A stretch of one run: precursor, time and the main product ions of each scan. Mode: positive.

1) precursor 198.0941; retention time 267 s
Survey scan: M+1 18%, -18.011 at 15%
98.9774  100%, 138.0709  67%, 96.0589  67%, 54.9874  7%, 110.0730  5%, 71.9507  3%, 56.9661  3%, 120.0564  3%, 156.0792  3%, 69.0492  2%

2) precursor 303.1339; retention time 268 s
86.0987  100%, 110.0759  67%, 147.0146  67%, 156.0143  67%, 176.9458  67%, 204.0497  67%, 210.1044  67%, 67.0345  33%, 83.0641  33%, 85.0353  33%

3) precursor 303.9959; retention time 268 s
202.9410  100%, 86.1000  67%, 154.9383  67%, 188.0087  67%, 190.0452  67%, 200.9758  67%, 211.9541  67%, 286.0755  67%, 42.0168  33%, 87.0271  33%

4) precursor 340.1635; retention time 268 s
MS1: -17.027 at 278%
240.9944  100%, 256.9676  100%, 257.9823  100%, 98.9802  80%, 120.0857  80%, 136.0620  80%, 166.0935  60%, 60.0467  40%, 147.0794  40%, 207.1206  40%

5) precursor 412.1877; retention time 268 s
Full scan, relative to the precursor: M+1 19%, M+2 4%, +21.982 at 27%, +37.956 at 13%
286.0374  100%, 182.0862  34%, 60.0456  26%, 269.1247  21%, 330.0529  21%, 136.0816  15%, 169.0662  15%, 223.1109  15%, 334.1609  15%, 371.0572  15%

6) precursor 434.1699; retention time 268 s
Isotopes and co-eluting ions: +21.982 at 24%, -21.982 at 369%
271.1042  100%, 434.1689  63%, 303.1327  40%, 286.0398  32%, 227.0706  16%, 239.9918  16%, 243.0517  16%, 314.0766  16%, 352.0695  16%, 374.1443  16%

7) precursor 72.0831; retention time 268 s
72.0855  100%, 40.1247  33%, 42.0342  33%, 45.5280  33%, 55.9587  33%, 56.4180  33%, 56.9651  33%, 41.0397  29%, 42.9061  29%, 43.9125  29%

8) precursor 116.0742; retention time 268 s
70.0678  100%, 98.0763  67%, 56.0471  33%, 56.9609  33%, 66.9666  33%, 89.9420  33%, 108.1192  33%, 112.0859  33%, 43.0341  29%, 44.0542  29%

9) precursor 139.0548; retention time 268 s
93.0472  100%, 66.0338  45%, 56.9662  42%, 121.0409  35%, 95.0630  26%, 68.0509  8%, 139.0569  8%, 41.0406  5%, 42.0351  3%, 55.9966  3%

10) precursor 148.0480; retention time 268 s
74.0085  100%, 70.0301  30%, 88.0382  24%, 46.9962  18%, 45.0344  14%, 58.0682  14%, 93.0485  14%, 102.0050  14%, 43.0166  9%, 56.0513  9%

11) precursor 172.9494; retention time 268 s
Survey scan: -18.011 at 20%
86.0988  100%, 112.9251  46%, 69.0714  37%, 41.0397  15%, 95.9240  15%, 130.9391  15%, 44.0551  7%, 53.0364  7%, 56.9609  7%, 60.0565  7%

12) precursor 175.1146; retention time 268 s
72.0831  100%, 55.0551  22%, 70.0666  19%, 57.0585  6%, 98.0596  3%, 60.0565  2%, 102.0390  2%, 130.0674  2%

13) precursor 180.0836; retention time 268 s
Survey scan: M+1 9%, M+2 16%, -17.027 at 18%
56.9651  100%, 96.0590  94%, 138.0710  72%, 72.0843  58%, 45.0353  43%, 55.0551  29%, 110.0774  29%, 68.9220  14%, 70.0619  14%, 72.9244  14%

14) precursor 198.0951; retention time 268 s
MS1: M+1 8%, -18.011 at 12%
138.0710  100%, 96.0576  77%, 98.9761  20%, 110.0730  6%, 156.0810  3%

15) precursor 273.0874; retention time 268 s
138.0710  100%, 96.0576  87%, 98.9761  20%, 100.9728  9%, 71.9555  6%, 97.9970  6%, 110.0745  6%, 141.9907  6%, 156.0810  6%, 158.0873  6%

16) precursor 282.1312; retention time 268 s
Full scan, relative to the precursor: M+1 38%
150.0842  100%, 98.9775  60%, 240.9966  18%, 86.0975  8%, 124.0105  5%, 176.0106  5%, 178.0412  5%, 204.0397  5%, 270.7573  5%, 57.0723  3%

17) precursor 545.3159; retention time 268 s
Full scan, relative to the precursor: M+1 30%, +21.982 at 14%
256.9744  100%, 258.1201  64%, 240.1138  38%, 357.1854  38%, 98.9789  25%, 274.9847  25%, 328.0569  25%, 329.2033  25%, 339.1842  25%, 362.0438  25%

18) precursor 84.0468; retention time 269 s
42.0378  100%, 43.0194  100%, 56.0555  67%, 41.0442  33%, 55.0197  33%, 57.0373  33%, 81.9688  33%, 84.0494  33%, 46.0139  29%, 47.9441  29%

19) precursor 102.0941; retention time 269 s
46.9962  100%, 74.0073  73%, 44.9797  58%, 41.0388  44%, 42.0351  44%, 58.0650  44%, 43.0240  29%, 54.0101  29%, 56.0513  29%, 59.0771  29%

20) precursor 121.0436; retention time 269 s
78.0458  100%, 104.0591  100%, 77.0434  75%, 92.0602  75%, 43.0562  50%, 41.0406  25%, 42.0323  25%, 53.0364  25%, 54.0380  25%, 59.0631  25%

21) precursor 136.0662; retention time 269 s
119.0377  100%, 92.0238  28%, 109.0139  16%, 136.0669  16%, 91.0557  12%, 41.0226  4%, 43.0470  4%, 44.0579  4%, 45.0494  4%, 47.0772  4%

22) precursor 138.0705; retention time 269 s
96.0617  100%, 92.0534  75%, 53.0415  50%, 65.0405  50%, 69.0446  50%, 55.9409  25%, 78.0321  25%, 79.0197  25%, 94.0735  25%, 95.0780  25%

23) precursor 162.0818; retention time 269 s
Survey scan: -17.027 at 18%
84.0456  100%, 56.0502  34%, 41.0388  5%, 116.0771  4%, 85.0289  3%, 95.0164  3%, 99.0460  3%, 118.0874  3%

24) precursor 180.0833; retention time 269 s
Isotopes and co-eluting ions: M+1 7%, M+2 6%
56.9672  100%, 96.0576  85%, 84.0456  78%, 45.0334  37%, 138.0710  37%, 56.0502  24%, 41.0469  12%, 42.0178  12%, 43.0166  12%, 85.0159  12%

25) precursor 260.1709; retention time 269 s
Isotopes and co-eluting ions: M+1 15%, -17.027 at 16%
98.9775  100%, 86.0988  19%, 84.0456  17%, 83.0641  7%, 130.0513  4%, 132.1044  4%, 44.0505  2%, 101.0745  2%, 196.1498  2%

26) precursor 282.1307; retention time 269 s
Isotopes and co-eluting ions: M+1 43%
150.0807  100%, 98.9803  50%, 240.9922  11%, 124.0105  9%, 84.0481  4%, 86.1001  4%, 116.9904  4%, 140.0081  4%, 151.0360  4%, 152.0394  4%

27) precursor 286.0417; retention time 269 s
154.0754  100%, 204.0437  74%, 154.9401  59%, 56.9662  44%, 67.9837  44%, 150.0824  44%, 172.9476  44%, 184.9554  44%, 72.9604  29%, 98.9775  29%

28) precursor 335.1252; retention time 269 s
204.0397  100%, 289.1119  53%, 128.0557  34%, 176.0777  18%, 160.0458  18%, 186.0292  15%, 67.9813  10%, 100.0443  10%, 147.0198  10%, 243.1000  10%

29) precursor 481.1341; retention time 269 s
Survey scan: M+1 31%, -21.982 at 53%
399.1334  100%, 335.1225  90%, 256.9767  45%, 323.1347  34%, 128.0557  22%, 176.0777  22%, 204.0417  22%, 252.0598  22%, 328.0467  22%, 362.3808  22%

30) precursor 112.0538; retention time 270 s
95.0246  100%, 43.0304  67%, 42.0387  33%, 61.0232  33%, 67.0322  33%, 68.0497  33%, 112.0561  33%, 44.0523  29%, 44.9571  29%, 45.9795  29%

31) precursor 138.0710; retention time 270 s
96.0603  100%, 42.0332  20%, 61.9997  20%, 79.0309  20%, 92.0534  20%, 93.0539  20%, 94.0626  20%, 95.0150  20%, 130.0289  20%, 41.0406  17%

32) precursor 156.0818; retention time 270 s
72.9388  100%, 83.0641  100%, 110.0745  100%, 70.9576  75%, 82.0553  75%, 91.0570  75%, 93.0499  75%, 56.0481  50%, 56.9640  50%, 85.0755  50%

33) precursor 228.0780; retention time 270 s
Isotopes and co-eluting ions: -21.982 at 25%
228.0756  100%, 98.9803  16%, 108.0155  10%, 171.0455  10%, 183.0718  10%, 184.0486  10%, 186.0311  10%, 210.0678  10%, 54.9884  5%, 56.9651  5%

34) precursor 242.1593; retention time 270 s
98.9789  100%, 99.9839  34%, 141.0427  11%, 56.9662  5%, 83.0026  5%, 100.1118  5%, 101.0124  5%, 228.0777  5%, 53.0395  3%, 54.9874  3%

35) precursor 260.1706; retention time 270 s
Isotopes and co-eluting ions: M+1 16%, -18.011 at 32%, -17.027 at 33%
98.9775  100%, 83.0628  22%, 86.0988  19%, 84.0468  16%, 130.0529  5%, 132.1060  4%, 242.1565  3%, 101.0745  3%, 196.1479  3%

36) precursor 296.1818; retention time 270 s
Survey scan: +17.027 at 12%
86.0988  100%, 132.1093  38%, 98.9789  31%, 46.0673  7%, 83.0654  7%, 149.0272  7%, 57.0702  5%, 84.0481  5%, 154.0754  5%, 164.1000  5%

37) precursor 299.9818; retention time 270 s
214.9581  100%, 196.9517  45%, 98.9775  36%, 116.0756  27%, 170.0581  27%, 70.0678  18%, 86.1014  18%, 132.1093  18%, 136.0686  18%, 152.0464  18%

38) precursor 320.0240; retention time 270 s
86.0975  100%, 90.0566  71%, 132.1093  57%, 241.9991  43%, 44.0505  29%, 72.0473  29%, 81.9980  29%, 98.9789  29%, 100.0429  29%, 154.9401  29%

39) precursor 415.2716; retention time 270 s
256.9677  100%, 197.1313  40%, 201.1293  40%, 214.9601  40%, 314.0767  40%, 98.9775  26%, 169.1430  26%, 219.1445  26%, 245.0277  26%, 270.0640  26%

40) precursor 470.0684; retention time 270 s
328.0569  100%, 346.0674  37%, 296.9593  25%, 312.0675  25%, 357.1057  25%, 410.0589  25%, 59.0609  12%, 138.0957  12%, 160.0458  12%, 162.8601  12%

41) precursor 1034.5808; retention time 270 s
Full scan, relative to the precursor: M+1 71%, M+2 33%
1034.5924  100%, 470.2030  60%, 400.0127  40%, 410.0589  40%, 889.1028  40%, 893.1597  40%, 896.3714  40%, 1004.7234  40%, 167.0512  20%, 193.7715  20%

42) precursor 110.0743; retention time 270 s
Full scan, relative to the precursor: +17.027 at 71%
66.0360  100%, 40.0135  86%, 41.9995  86%, 44.0533  86%, 45.9310  86%, 46.0749  86%, 47.0020  86%, 49.0392  86%, 49.9151  86%, 52.9280  86%

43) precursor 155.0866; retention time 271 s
95.0643  100%, 110.0863  80%, 68.0544  60%, 155.0854  60%, 109.0785  40%, 114.0585  40%, 44.0486  20%, 55.0145  20%, 58.9335  20%, 60.0435  20%

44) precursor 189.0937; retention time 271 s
86.0975  100%, 70.0654  49%, 106.9665  36%, 72.0855  24%, 84.0829  24%, 90.0607  24%, 43.9135  12%, 44.0505  12%, 60.0533  12%, 69.0352  12%

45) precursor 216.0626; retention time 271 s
70.0678  100%, 71.0701  54%, 98.9775  19%, 54.9874  8%, 84.0469  8%, 86.0975  8%, 42.0323  4%, 56.9683  4%, 72.0772  4%, 84.9965  4%

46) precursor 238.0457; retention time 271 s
126.0771  100%, 98.9761  67%, 110.0627  67%, 152.9350  67%, 174.0824  67%, 196.9222  67%, 41.0406  33%, 57.0341  33%, 59.0501  33%, 70.0631  33%

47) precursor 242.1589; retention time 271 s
98.9775  100%, 99.9811  27%, 141.0444  10%, 54.9864  8%, 83.0001  8%, 71.9507  5%, 50.0790  3%, 56.9641  3%, 68.0521  3%, 70.0690  3%

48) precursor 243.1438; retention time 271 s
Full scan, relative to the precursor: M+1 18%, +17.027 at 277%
98.9789  100%, 100.9856  43%, 84.0430  29%, 99.9853  29%, 102.9710  29%, 67.0564  14%, 72.0664  14%, 74.0266  14%, 83.0564  14%, 95.0904  14%

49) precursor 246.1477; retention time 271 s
86.0975  100%, 85.0328  76%, 72.0819  61%, 56.9651  45%, 60.0805  45%, 98.9789  45%, 103.0081  45%, 141.1045  45%, 81.9993  30%, 133.0673  30%

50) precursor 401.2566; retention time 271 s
86.0988  100%, 70.0690  67%, 270.0617  67%, 341.1101  67%, 357.1191  67%, 379.1139  67%, 387.9457  67%, 77.0570  33%, 85.0276  33%, 97.0256  33%

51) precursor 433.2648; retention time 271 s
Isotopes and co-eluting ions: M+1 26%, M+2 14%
86.0988  100%, 433.2619  100%, 244.0322  80%, 147.1153  60%, 332.0424  60%, 84.0829  40%, 129.1027  40%, 130.0930  40%, 260.2153  40%, 286.0424  40%

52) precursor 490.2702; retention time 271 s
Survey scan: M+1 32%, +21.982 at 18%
72.0819  100%, 115.0920  50%, 143.0813  50%, 147.1170  50%, 215.1086  50%, 231.1080  50%, 286.1469  50%, 359.1057  50%, 74.0508  25%, 87.9578  25%

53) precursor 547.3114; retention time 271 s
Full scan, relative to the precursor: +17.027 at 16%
283.1901  100%, 311.1869  64%, 354.2195  39%, 382.2343  39%, 184.0792  26%, 455.5032  26%, 465.1550  26%, 512.2847  26%, 529.2982  26%, 67.9200  13%

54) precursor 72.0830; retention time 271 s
47.8994  100%, 44.1597  50%, 44.4150  50%, 46.4324  50%, 54.3463  50%, 56.9365  50%, 61.2034  50%, 66.0544  50%, 70.0808  50%, 40.9353  43%

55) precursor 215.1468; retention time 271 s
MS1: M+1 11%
70.0679  100%, 98.9790  5%, 154.9351  3%, 112.9268  2%

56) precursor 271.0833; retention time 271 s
98.9776  100%, 170.0509  16%, 153.0255  7%, 70.0679  6%, 140.0399  5%, 56.9684  4%, 124.0451  4%, 230.0775  4%, 72.9628  3%, 152.0760  3%

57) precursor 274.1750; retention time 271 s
71.0500  100%, 98.9776  73%, 86.1015  42%, 168.0957  28%, 170.0546  17%, 214.1020  17%, 82.9989  11%, 85.0329  11%, 111.0144  11%, 126.9925  11%

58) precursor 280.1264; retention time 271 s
149.0273  100%, 150.0309  99%, 202.0614  26%, 262.1916  26%, 57.0702  19%, 98.9776  13%, 121.0287  13%, 58.0737  6%, 69.0738  6%, 71.0524  6%

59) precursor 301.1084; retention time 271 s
170.0528  100%, 123.0578  39%, 98.9762  38%, 153.0307  18%, 240.9925  13%, 56.9684  9%, 83.9774  9%, 86.1028  9%, 94.0000  9%, 110.9773  9%

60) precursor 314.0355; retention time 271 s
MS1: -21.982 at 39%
184.0774  100%, 104.1123  40%, 86.0989  30%, 170.0565  30%, 214.9604  30%, 44.0496  20%, 72.0832  20%, 98.9804  20%, 183.0549  20%, 196.9520  20%

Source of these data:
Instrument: ABI Sciex 6600 TripleTOF
Run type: pooled QC
Run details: treatment: quality control; material: Breast cancer cells; chromatography: Reversed phase; ACQUITY UPLC BEH Amide (100 x 2.1mm,1.7um); sample source: MCF-7 cell
Title: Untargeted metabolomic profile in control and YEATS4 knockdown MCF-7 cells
